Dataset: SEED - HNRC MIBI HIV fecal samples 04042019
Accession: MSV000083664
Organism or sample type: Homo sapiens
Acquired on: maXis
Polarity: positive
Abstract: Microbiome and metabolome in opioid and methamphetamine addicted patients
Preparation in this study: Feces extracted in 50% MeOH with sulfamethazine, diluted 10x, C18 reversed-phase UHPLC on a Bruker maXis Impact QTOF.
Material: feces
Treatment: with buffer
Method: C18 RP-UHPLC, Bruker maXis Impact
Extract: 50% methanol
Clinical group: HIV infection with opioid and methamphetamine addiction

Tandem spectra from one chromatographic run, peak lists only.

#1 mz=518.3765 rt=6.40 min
peak_mz	int
89.061	63.9
121.066	46.0
133.087	56.7
147.081	26.7
163.113	15.3
165.092	56.6
177.114	43.2
209.118	16.2
219.178	100.0
220.179	18.5
263.204	91.9
264.207	20.4
403.235	21.2
501.351	18.4

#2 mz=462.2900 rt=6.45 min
peak_mz	int
109.103	3.2
199.087	2.4
211.152	2.4
311.133	3.2
412.253	2.8
447.274	7.6
462.288	100.0

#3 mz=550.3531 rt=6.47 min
peak_mz	int
133.092	3.5
144.079	2.5
277.228	4.8
500.313	4.5
500.814	4.4
535.338	4.3
547.000	3.2
547.337	3.8
550.351	100.0

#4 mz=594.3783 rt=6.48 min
peak_mz	int
87.047	5.3
89.059	4.8
133.089	10.7
165.098	5.1
177.114	7.4
233.196	8.3
286.154	6.3
311.136	13.3
451.239	5.0
544.834	4.5
591.032	18.6
591.371	11.5
591.697	6.6
594.378	100.0

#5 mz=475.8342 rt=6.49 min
peak_mz	int
89.065	65.0
93.075	17.8
121.072	100.0
133.094	79.4
144.086	13.8
147.090	39.0
165.100	37.4
177.123	49.2
233.204	94.4
277.233	48.2
363.200	27.3
407.229	50.4
451.256	41.6
452.263	20.5

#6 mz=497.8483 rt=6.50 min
peak_mz	int
89.065	57.5
121.072	93.9
133.094	100.0
144.085	19.0
147.089	34.4
165.100	26.9
177.123	56.1
184.085	56.5
233.204	87.5
234.208	18.8
277.233	51.0
407.229	47.0
451.259	40.6
495.288	26.0

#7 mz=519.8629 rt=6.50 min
peak_mz	int
89.065	60.0
121.072	83.2
133.094	100.0
144.085	19.9
147.089	31.3
165.101	36.5
177.123	46.7
233.204	89.6
234.207	17.5
277.233	45.5
363.200	17.9
407.228	32.0
451.258	33.4
495.286	24.3

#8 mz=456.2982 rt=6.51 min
peak_mz	int
89.065	28.0
93.075	12.0
121.072	82.8
122.076	10.6
133.093	37.1
147.090	13.9
165.101	17.8
177.123	14.3
233.204	28.8
277.234	11.0
453.289	46.2
453.790	40.1
454.291	12.0
456.297	100.0

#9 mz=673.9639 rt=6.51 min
peak_mz	int
87.049	2.3
89.065	9.5
102.074	3.0
121.072	8.4
124.087	3.7
133.094	17.6
147.089	3.5
165.100	4.2
177.122	8.0
233.204	10.4
277.233	7.6
407.232	2.4
670.463	100.0
671.466	51.2

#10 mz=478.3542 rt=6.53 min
peak_mz	int
73.035	9.9
89.067	42.7
91.062	8.4
93.078	15.1
102.076	14.2
121.075	100.0
122.078	9.4
124.091	10.3
133.097	42.3
147.093	17.5
165.105	21.6
177.128	13.0
233.209	28.1
277.240	12.2

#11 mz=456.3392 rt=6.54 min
peak_mz	int
89.067	32.3
91.061	6.8
93.078	14.9
102.076	11.2
119.096	6.8
121.075	100.0
122.078	11.1
124.090	9.5
133.097	35.2
147.093	16.8
165.105	24.1
177.127	10.3
233.210	23.3
277.239	6.9

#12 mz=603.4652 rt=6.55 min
peak_mz	int
89.068	43.1
121.076	37.7
133.098	68.4
147.094	28.0
149.109	11.0
165.106	35.1
177.128	23.0
209.136	10.7
233.211	100.0
234.215	18.9
259.229	7.1
277.241	93.1
278.245	19.3
321.271	6.6

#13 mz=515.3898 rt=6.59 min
peak_mz	int
89.065	42.4
121.072	65.4
133.094	46.3
147.089	31.0
149.105	10.8
163.122	6.1
165.101	42.0
177.125	13.2
209.130	11.3
233.204	100.0
234.208	18.5
277.233	62.8
278.237	13.9
403.257	6.2

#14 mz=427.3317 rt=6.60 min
peak_mz	int
89.065	27.1
93.075	9.0
121.072	100.0
122.075	10.1
133.093	24.5
147.089	23.1
149.104	6.8
165.101	48.7
177.133	5.5
209.130	9.7
233.204	59.9
234.208	12.3
277.232	23.1
315.199	12.4

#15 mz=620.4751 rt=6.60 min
peak_mz	int
89.065	40.3
121.072	26.7
133.094	83.7
147.089	19.7
165.101	35.5
177.123	39.0
209.130	14.3
233.204	75.5
277.233	100.0
278.237	21.4
321.262	14.7
491.315	16.2
603.447	34.0
620.474	24.5

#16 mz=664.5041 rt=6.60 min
peak_mz	int
89.065	38.0
121.072	20.5
133.094	85.4
147.089	17.3
165.101	28.5
177.123	40.6
233.204	68.0
234.208	12.5
277.233	100.0
278.237	20.3
321.262	16.5
647.476	36.6
648.479	15.4
664.503	41.5

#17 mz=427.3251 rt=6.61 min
peak_mz	int
89.064	29.3
93.074	10.3
121.070	100.0
122.074	11.0
133.092	25.2
147.087	25.3
149.103	8.6
165.098	45.0
177.133	6.7
209.127	9.1
233.201	58.8
234.204	12.4
277.229	22.9
315.194	12.3

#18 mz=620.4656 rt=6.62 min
peak_mz	int
89.064	39.4
121.070	23.7
133.092	81.2
147.087	18.9
165.098	32.7
177.120	37.3
233.201	75.0
277.229	100.0
278.233	20.5
321.257	14.1
491.308	15.1
603.438	33.5
604.441	13.4
620.465	25.0

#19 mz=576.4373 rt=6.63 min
peak_mz	int
89.064	39.9
121.070	32.7
133.092	79.0
147.087	20.7
165.098	41.3
177.120	35.1
209.127	16.3
233.201	80.3
234.204	14.8
277.229	100.0
278.233	21.8
447.280	23.9
559.410	30.7
576.437	13.2

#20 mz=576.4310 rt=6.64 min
peak_mz	int
89.063	44.4
121.069	37.5
133.090	81.1
147.085	23.9
165.097	44.2
177.118	35.0
209.124	16.3
233.198	85.4
234.202	15.8
277.226	100.0
278.230	22.6
447.274	24.1
559.403	30.1
576.430	12.6

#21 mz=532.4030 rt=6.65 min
peak_mz	int
89.063	46.3
121.069	55.0
133.090	82.7
147.085	28.7
165.097	59.3
177.118	32.7
209.124	23.7
233.198	98.5
234.202	18.2
277.226	100.0
278.230	21.7
321.254	12.1
403.247	42.5
515.375	30.1

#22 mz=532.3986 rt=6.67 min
peak_mz	int
89.062	46.7
121.068	58.7
133.089	82.7
147.084	28.1
165.095	62.8
177.117	33.1
209.123	26.2
233.196	98.8
234.199	18.2
277.223	100.0
278.227	22.3
321.251	12.4
403.243	42.9
515.371	27.4

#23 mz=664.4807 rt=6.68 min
peak_mz	int
89.062	43.1
121.068	23.9
133.089	92.0
147.084	19.1
165.095	29.5
177.117	44.7
209.123	13.5
233.196	63.5
277.223	100.0
278.227	20.6
321.250	16.0
647.453	35.5
648.456	14.7
664.480	38.9

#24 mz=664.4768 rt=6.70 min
peak_mz	int
89.061	48.9
121.067	24.7
133.088	94.2
147.083	22.1
165.094	33.0
177.115	44.1
233.195	64.9
234.198	13.0
277.222	100.0
278.225	20.4
321.249	17.1
647.449	36.3
648.452	15.4
664.475	40.2

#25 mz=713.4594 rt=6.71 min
peak_mz	int
133.088	0.6
710.512	0.6
713.459	100.0

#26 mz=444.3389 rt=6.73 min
peak_mz	int
89.060	28.2
121.066	100.0
122.070	9.8
133.088	41.8
147.082	18.2
149.097	10.3
165.093	64.4
166.096	9.7
177.117	9.9
209.120	22.6
233.193	43.4
234.198	10.1
277.220	33.4
315.184	51.0

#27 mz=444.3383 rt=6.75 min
peak_mz	int
89.061	18.2
121.066	100.0
133.087	46.5
147.082	28.3
149.098	20.5
165.093	76.6
177.116	11.8
209.119	25.1
233.193	46.7
234.196	9.3
277.219	30.0
315.184	65.5
316.187	9.9
337.166	9.1

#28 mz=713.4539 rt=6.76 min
peak_mz	int
133.087	1.2
177.111	0.8
693.478	0.5
711.436	0.6
713.454	100.0

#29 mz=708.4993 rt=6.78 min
peak_mz	int
87.045	14.6
89.061	46.2
121.065	20.6
133.088	100.0
147.082	24.1
149.097	14.3
165.093	18.4
177.114	46.4
233.192	44.2
277.219	81.5
278.224	13.4
321.248	14.2
691.471	28.5
708.498	50.2

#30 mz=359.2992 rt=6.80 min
peak_mz	int
81.070	30.0
93.070	26.5
95.086	57.1
107.087	56.5
109.102	48.8
121.102	56.1
133.103	24.8
135.118	100.0
147.118	28.7
149.134	77.1
161.134	22.5
163.149	44.9
177.129	25.8
359.299	37.1

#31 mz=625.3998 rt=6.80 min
peak_mz	int
289.948	1.0
331.959	1.5
393.976	3.4
413.984	1.2
415.979	1.9
455.994	2.9
476.001	3.4
477.993	4.0
540.014	10.7
541.018	2.5
558.023	3.9
622.037	100.0
623.040	25.8
625.400	75.3

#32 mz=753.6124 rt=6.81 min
peak_mz	int
135.118	6.7
149.134	11.1
163.150	10.6
177.166	7.2
195.140	10.9
209.156	6.1
249.188	8.2
263.203	7.2
277.220	5.1
323.277	11.3
341.288	17.2
342.291	4.9
359.299	100.0
360.302	28.4

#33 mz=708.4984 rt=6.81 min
peak_mz	int
89.060	58.0
121.066	14.6
133.087	100.0
149.097	14.8
165.093	22.4
177.114	50.9
221.142	15.3
233.193	57.9
277.219	87.3
321.247	22.0
691.473	24.9
692.473	17.1
705.932	26.8
708.497	42.0

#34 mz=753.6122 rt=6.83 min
peak_mz	int
135.118	9.5
149.134	12.7
163.150	9.5
177.166	8.6
181.124	5.3
195.139	11.5
209.155	5.6
249.189	7.8
263.203	8.1
277.219	6.1
323.276	11.6
341.288	16.5
359.299	100.0
360.302	30.2

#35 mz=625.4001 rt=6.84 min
peak_mz	int
289.947	1.3
331.958	1.9
393.976	2.9
413.982	1.9
415.979	1.8
455.994	2.6
476.000	2.7
477.996	4.4
540.012	12.1
541.017	2.3
558.024	3.7
622.037	100.0
623.039	25.5
625.399	49.0

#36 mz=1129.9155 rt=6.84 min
peak_mz	int
135.118	2.8
149.133	3.9
177.166	3.8
181.124	2.6
209.157	2.5
237.188	3.1
249.187	4.3
263.202	3.5
323.275	3.0
341.287	14.2
342.292	3.4
359.299	100.0
360.302	24.5
361.304	4.0

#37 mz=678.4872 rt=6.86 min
peak_mz	int
89.060	39.5
121.066	23.3
133.087	100.0
147.082	19.3
165.092	31.1
177.114	46.8
209.120	13.6
247.209	65.4
248.213	15.4
273.224	14.2
291.235	94.8
292.238	22.5
661.460	35.3
678.486	38.2

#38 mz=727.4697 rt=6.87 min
peak_mz	int
89.060	0.7
133.085	0.5
291.232	0.5
727.469	100.0

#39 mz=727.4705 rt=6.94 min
peak_mz	int
727.470	100.0

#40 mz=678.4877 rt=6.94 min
peak_mz	int
89.061	53.8
121.066	20.3
133.088	99.4
147.082	18.4
165.093	27.1
177.114	41.9
209.120	13.3
247.209	72.2
248.214	15.5
291.236	100.0
292.240	21.4
335.260	14.4
661.462	37.9
678.488	36.2

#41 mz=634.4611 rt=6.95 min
peak_mz	int
89.061	40.4
121.066	24.7
133.087	100.0
147.082	15.4
165.093	27.4
177.114	41.6
247.209	75.2
248.212	15.2
291.236	100.0
292.238	24.5
491.291	13.9
617.434	30.0
618.437	12.8
634.459	22.4

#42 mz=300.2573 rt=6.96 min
peak_mz	int
67.054	4.3
71.086	6.0
81.071	14.3
83.090	8.0
85.102	6.7
90.056	100.0
91.058	5.3
95.087	28.8
109.101	8.2
125.096	3.6
135.117	4.9
149.134	4.3
298.349	6.0

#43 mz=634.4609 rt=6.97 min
peak_mz	int
89.061	38.4
121.066	28.1
133.087	100.0
147.082	21.2
165.093	38.1
177.113	43.6
209.120	14.6
247.209	84.5
291.235	91.7
292.238	22.3
335.262	16.1
491.290	14.7
617.432	33.8
634.461	17.4

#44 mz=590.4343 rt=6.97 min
peak_mz	int
89.061	50.3
121.066	43.7
133.087	91.8
147.081	21.2
149.098	19.8
165.093	52.1
177.114	36.5
209.120	21.6
247.209	87.1
248.213	16.3
291.236	100.0
292.239	23.9
447.264	18.0
573.407	28.8

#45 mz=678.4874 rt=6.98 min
peak_mz	int
89.061	55.3
121.066	36.3
133.087	100.0
147.081	18.3
149.098	24.6
165.093	34.4
177.115	49.7
209.120	18.2
221.143	16.4
247.209	65.7
291.236	84.4
292.238	17.5
661.462	33.9
678.489	34.5

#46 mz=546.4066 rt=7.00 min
peak_mz	int
89.061	39.5
121.066	56.5
133.087	61.0
147.081	29.1
149.099	20.7
165.092	50.2
177.116	31.2
209.120	19.7
247.209	84.1
248.213	12.3
291.235	100.0
292.239	16.6
403.236	32.8
529.376	17.6

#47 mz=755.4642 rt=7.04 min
peak_mz	int
87.045	1.2
277.219	0.7
278.222	0.7
752.512	1.4
753.515	0.6
755.465	100.0

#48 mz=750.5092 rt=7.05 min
peak_mz	int
87.045	77.4
121.066	8.7
131.072	10.8
133.087	17.7
147.082	11.4
165.093	13.6
175.100	8.4
219.125	19.9
233.192	42.8
234.197	6.5
277.220	55.7
278.222	9.1
321.246	7.6
750.508	100.0

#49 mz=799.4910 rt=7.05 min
peak_mz	int
87.044	0.9
133.088	1.8
233.195	3.1
234.195	1.0
277.222	0.9
278.221	1.3
326.309	1.2
536.511	1.7
538.526	9.4
539.534	2.7
540.524	0.9
796.548	2.4
797.551	1.4
799.491	100.0

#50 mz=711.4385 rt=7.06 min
peak_mz	int
87.045	0.8
233.194	0.5
277.220	0.7
708.487	1.2
711.438	100.0

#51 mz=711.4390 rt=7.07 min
peak_mz	int
87.046	1.0
233.192	0.5
277.217	0.6
278.222	0.5
708.492	1.2
711.438	100.0

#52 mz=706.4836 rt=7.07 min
peak_mz	int
87.045	100.0
121.067	14.7
131.072	9.9
133.087	13.1
147.081	10.2
165.093	12.9
191.109	6.6
219.125	13.7
233.193	46.3
234.197	9.2
277.219	55.4
278.223	14.7
321.246	7.4
706.482	75.5

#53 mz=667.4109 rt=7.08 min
peak_mz	int
87.045	1.1
133.087	0.6
233.193	0.5
664.466	0.9
667.411	100.0

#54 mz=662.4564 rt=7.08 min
peak_mz	int
87.045	99.4
121.066	15.1
131.072	13.4
133.088	11.9
147.082	15.5
149.097	7.6
165.094	21.8
219.125	17.7
233.193	55.2
234.197	10.4
277.220	70.6
278.223	15.1
321.246	10.2
662.455	100.0

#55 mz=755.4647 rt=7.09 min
peak_mz	int
87.044	1.0
133.089	3.2
147.086	1.3
165.092	1.1
233.195	1.6
277.218	5.7
278.224	1.4
494.494	1.0
695.452	1.0
752.530	4.9
753.531	1.1
755.465	100.0

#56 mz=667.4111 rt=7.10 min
peak_mz	int
87.044	1.0
233.192	0.6
277.222	0.7
278.220	0.6
664.461	0.9
667.411	100.0

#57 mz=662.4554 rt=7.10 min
peak_mz	int
87.045	100.0
89.061	7.9
121.066	14.3
131.072	10.1
133.087	14.6
147.082	12.7
165.093	21.8
209.119	8.5
219.126	16.1
233.193	53.4
234.197	7.9
277.220	60.0
278.222	15.3
662.456	77.2

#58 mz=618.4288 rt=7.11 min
peak_mz	int
87.045	100.0
121.066	16.1
133.086	12.5
147.082	13.9
165.092	20.2
219.124	20.8
233.193	59.3
277.219	70.3
278.223	15.9
476.000	13.7
477.996	20.7
540.014	55.1
558.022	17.3
618.428	76.9

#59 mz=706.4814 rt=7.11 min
peak_mz	int
87.045	93.0
89.062	23.8
131.071	27.9
133.088	28.9
147.081	16.1
177.112	18.6
209.119	15.5
219.128	27.4
233.193	56.1
234.198	15.7
277.220	100.0
278.224	17.9
321.247	14.8
706.479	97.9

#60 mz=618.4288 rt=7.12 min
peak_mz	int
87.045	100.0
121.066	15.8
147.083	15.7
165.093	17.1
233.192	50.2
277.219	50.0
393.977	15.4
413.983	11.3
455.992	13.5
476.001	15.2
477.996	21.4
540.013	54.2
558.025	22.6
618.429	51.8

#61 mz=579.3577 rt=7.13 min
peak_mz	int
579.358	100.0

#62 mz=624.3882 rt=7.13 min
peak_mz	int
289.948	1.0
331.958	1.4
351.965	1.5
393.975	2.4
413.983	1.8
415.977	1.3
455.993	2.6
476.000	2.8
477.994	4.6
540.014	11.7
541.017	2.0
558.023	3.7
622.036	100.0
624.388	19.2

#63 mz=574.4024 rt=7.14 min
peak_mz	int
87.045	100.0
121.065	19.3
131.071	8.1
133.087	9.8
147.082	9.1
149.098	6.3
165.093	23.8
209.120	6.5
219.124	7.8
233.192	48.6
234.197	10.0
277.219	51.4
278.223	10.0
574.403	38.5

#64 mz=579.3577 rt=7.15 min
peak_mz	int
87.045	0.8
233.192	0.8
277.220	0.5
579.357	100.0

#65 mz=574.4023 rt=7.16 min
peak_mz	int
87.045	100.0
121.066	15.4
131.072	10.5
133.087	19.5
147.083	16.4
165.092	32.3
177.115	6.9
209.120	10.5
219.125	7.5
233.193	49.0
234.194	11.7
277.219	59.3
278.223	14.9
574.402	35.5

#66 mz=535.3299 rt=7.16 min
peak_mz	int
213.075	0.6
423.204	0.5
535.331	100.0

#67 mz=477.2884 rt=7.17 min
peak_mz	int
165.093	10.0
343.226	15.2
474.356	17.4
475.299	3.5
475.362	7.9
477.290	100.0

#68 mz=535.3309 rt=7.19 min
peak_mz	int
169.049	1.0
184.074	0.6
423.211	0.6
535.331	100.0

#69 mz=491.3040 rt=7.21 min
peak_mz	int
111.044	0.5
125.022	0.5
153.055	0.8
169.049	0.9
198.088	0.6
241.109	0.5
257.102	0.5
379.175	1.6
380.185	0.5
491.304	100.0

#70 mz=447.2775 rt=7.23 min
peak_mz	int
137.098	0.8
165.093	11.4
166.098	0.8
184.072	0.7
241.107	0.6
335.151	3.2
336.157	0.5
447.277	100.0

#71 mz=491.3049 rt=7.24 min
peak_mz	int
89.063	0.8
153.056	0.7
184.069	0.6
198.084	0.9
257.106	0.6
379.178	1.3
431.265	0.7
491.305	100.0

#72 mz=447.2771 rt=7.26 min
peak_mz	int
154.062	0.7
165.093	6.3
166.098	1.5
197.080	0.8
213.071	0.6
335.151	3.4
336.157	0.6
447.277	100.0

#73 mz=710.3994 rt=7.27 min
peak_mz	int
89.062	1.8
133.088	3.5
177.118	1.8
233.191	3.5
262.119	1.2
265.164	1.3
277.222	6.5
278.223	1.9
691.462	1.4
707.462	3.1
708.479	1.8
710.400	100.0

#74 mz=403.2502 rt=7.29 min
peak_mz	int
129.019	5.0
139.003	2.1
185.083	2.0
281.183	2.5
291.121	1.9
299.193	1.7
300.201	1.7
311.297	5.2
312.298	2.3
403.249	100.0

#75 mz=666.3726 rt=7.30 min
peak_mz	int
130.036	0.9
133.089	1.4
177.111	1.0
233.195	2.3
277.220	3.5
278.218	1.1
321.249	1.0
339.290	1.3
607.381	1.4
608.388	1.1
647.449	0.9
663.472	1.7
664.474	1.4
666.373	100.0

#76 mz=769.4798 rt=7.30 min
peak_mz	int
101.060	0.7
165.088	0.7
233.190	0.5
277.220	1.0
279.227	0.6
766.523	0.9
769.479	100.0

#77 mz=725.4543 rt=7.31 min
peak_mz	int
101.061	1.4
722.500	1.0
725.453	100.0

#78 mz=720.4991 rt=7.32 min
peak_mz	int
101.061	100.0
102.064	10.1
121.067	6.1
133.088	4.7
145.086	4.2
147.082	8.3
165.093	8.8
233.140	7.2
233.191	24.8
234.194	6.0
277.218	30.4
278.223	6.2
321.244	5.7
720.498	57.7

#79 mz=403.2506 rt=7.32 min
peak_mz	int
129.019	10.2
139.006	11.5
157.014	11.0
158.021	7.0
185.085	7.6
281.183	6.2
311.297	14.0
403.249	100.0

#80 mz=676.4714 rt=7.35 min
peak_mz	int
101.061	100.0
102.063	5.4
121.065	5.6
133.089	4.2
145.087	5.0
147.083	7.2
165.093	9.9
233.142	7.6
233.192	21.9
234.198	5.1
277.219	28.0
278.223	5.6
321.246	4.3
676.471	50.5

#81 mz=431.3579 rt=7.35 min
peak_mz	int
149.096	2.7
151.077	100.0
152.080	16.0
165.093	4.8
177.092	7.7
189.133	3.1
191.108	7.5
192.111	3.1
203.110	4.2
205.124	5.4
217.124	6.4
221.121	6.2
231.141	3.4

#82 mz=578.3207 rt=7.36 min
peak_mz	int
89.061	1.3
121.067	1.3
133.087	2.2
145.088	1.5
165.092	1.5
177.112	1.0
233.193	2.2
265.049	1.7
277.218	3.9
519.333	3.7
520.346	1.0
559.391	1.6
576.421	1.4
578.320	100.0

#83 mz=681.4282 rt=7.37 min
peak_mz	int
101.059	1.4
102.064	1.2
151.051	0.9
678.476	1.6
679.471	0.8
681.428	100.0

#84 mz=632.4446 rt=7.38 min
peak_mz	int
89.060	4.2
101.061	100.0
102.064	5.6
121.065	8.1
145.088	4.8
147.083	5.5
165.093	8.8
177.125	4.0
233.193	18.5
234.197	5.1
277.219	30.1
278.222	5.6
321.245	3.7
632.446	30.0

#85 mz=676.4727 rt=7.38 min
peak_mz	int
101.061	100.0
121.067	8.3
133.087	27.4
147.081	10.6
163.115	8.8
165.092	15.4
177.116	10.3
233.191	22.3
259.210	6.2
277.220	31.6
317.208	8.8
321.248	6.5
536.548	9.9
676.470	36.2

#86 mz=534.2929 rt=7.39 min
peak_mz	int
89.060	1.6
121.063	1.4
133.086	3.5
147.115	1.5
195.005	1.7
233.189	1.5
277.219	3.7
317.211	2.2
457.355	1.6
475.308	5.1
476.326	2.6
531.393	5.2
532.393	2.4
534.292	100.0

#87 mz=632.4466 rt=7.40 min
peak_mz	int
101.061	100.0
102.063	6.2
121.065	9.5
133.087	15.2
145.085	6.0
147.083	6.4
165.093	7.7
233.138	4.6
233.193	18.3
234.194	6.8
277.220	25.8
317.207	4.5
333.283	4.7
632.443	33.5

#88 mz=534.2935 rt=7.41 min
peak_mz	int
121.069	6.6
133.087	13.2
165.092	9.5
177.113	11.2
195.008	6.6
233.194	12.6
277.221	13.9
313.281	9.0
515.367	5.6
531.390	64.9
532.399	32.3
534.292	100.0

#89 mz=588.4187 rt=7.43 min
peak_mz	int
101.061	100.0
102.065	6.6
121.067	10.2
128.956	4.9
133.087	3.9
147.082	2.8
149.099	5.4
165.094	5.7
233.191	19.2
234.197	4.7
277.220	26.1
278.222	4.8
558.017	4.4
588.419	17.3

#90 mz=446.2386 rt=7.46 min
peak_mz	int
149.099	8.9
443.341	19.1
444.340	9.9
446.237	100.0

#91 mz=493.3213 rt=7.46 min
peak_mz	int
155.075	2.6
156.081	2.6
199.099	2.5
490.266	8.2
491.342	68.1
493.320	100.0
